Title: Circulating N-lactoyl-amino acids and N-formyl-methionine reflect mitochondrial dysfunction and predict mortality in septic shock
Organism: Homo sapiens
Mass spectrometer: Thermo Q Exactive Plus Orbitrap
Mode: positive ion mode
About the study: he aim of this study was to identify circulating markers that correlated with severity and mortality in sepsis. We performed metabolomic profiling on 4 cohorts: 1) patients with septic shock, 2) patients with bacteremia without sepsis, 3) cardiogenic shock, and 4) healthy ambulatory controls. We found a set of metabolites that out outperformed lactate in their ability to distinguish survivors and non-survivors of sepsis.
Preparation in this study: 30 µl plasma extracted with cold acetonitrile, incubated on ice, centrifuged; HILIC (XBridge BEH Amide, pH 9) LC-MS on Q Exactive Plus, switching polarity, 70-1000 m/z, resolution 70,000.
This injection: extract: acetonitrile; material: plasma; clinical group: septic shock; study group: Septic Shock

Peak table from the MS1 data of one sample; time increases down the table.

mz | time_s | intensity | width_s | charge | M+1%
262.094 | 318 | 4.4e5 | 5 | - | -
226.155 | 318 | 3.7e5 | 7 | - | -
213.043 | 318 | 3.6e5 | 8 | - | -
246.158 | 318 | 3.0e5 | 5 | - | -
327.069 | 318 | 2.9e5 | 10 | - | -
297.145 | 318 | 2.7e5 | 6 | - | -
192.087 | 318 | 2.7e5 | 10 | - | -
262.129 | 318 | 2.4e5 | 8 | - | -
244.093 | 318 | 2.2e5 | 8 | - | -
309.131 | 318 | 2.1e5 | 6 | - | -
304.158 | 318 | 1.9e5 | 7 | - | -
170.033 | 318 | 1.6e5 | 6 | - | -
160.097 | 319 | 2.3e6 | 8 | - | -
488.162 | 319 | 1.2e6 | 4 | - | -
173.056 | 319 | 1.2e6 | 5 | - | -
388.074 | 319 | 1.1e6 | 6 | - | -
228.098 | 319 | 8.9e5 | 5 | - | -
432.064 | 319 | 7.7e5 | 5 | - | -
230.186 | 319 | 7.5e5 | 9 | - | -
285.119 | 319 | 7.2e5 | 5 | - | -
194.118 | 319 | 5.7e5 | 22 | - | -
205.101 | 319 | 5.2e5 | 5 | - | -
309.102 | 319 | 4.2e5 | 6 | - | -
192.123 | 319 | 3.6e5 | 7 | - | -
220.064 | 319 | 3.4e5 | 6 | - | -
147.113 | 319 | 2.8e5 | 8 | - | -
194.103 | 319 | 2.3e5 | 6 | - | -
170.092 | 319 | 1.8e5 | 9 | - | -
98.060 | 319 | 1.4e5 | 7 | - | -
216.098 | 320 | 2.0e6 | 4 | - | -
148.043 | 320 | 1.8e6 | 5 | - | -
88.076 | 320 | 9.8e5 | 9 | - | -
218.081 | 320 | 7.8e5 | 5 | - | -
281.079 | 320 | 3.1e5 | 5 | - | -
342.191 | 320 | 3.0e5 | 5 | - | -
117.102 | 320 | 2.9e5 | 7 | - | -
149.023 | 320 | 1.6e5 | 23 | - | -
136.022 | 320 | 1.4e5 | 19 | - | -
160.108 | 321 | 1.6e6 | 5 | - | -
225.047 | 321 | 1.6e6 | 5 | - | -
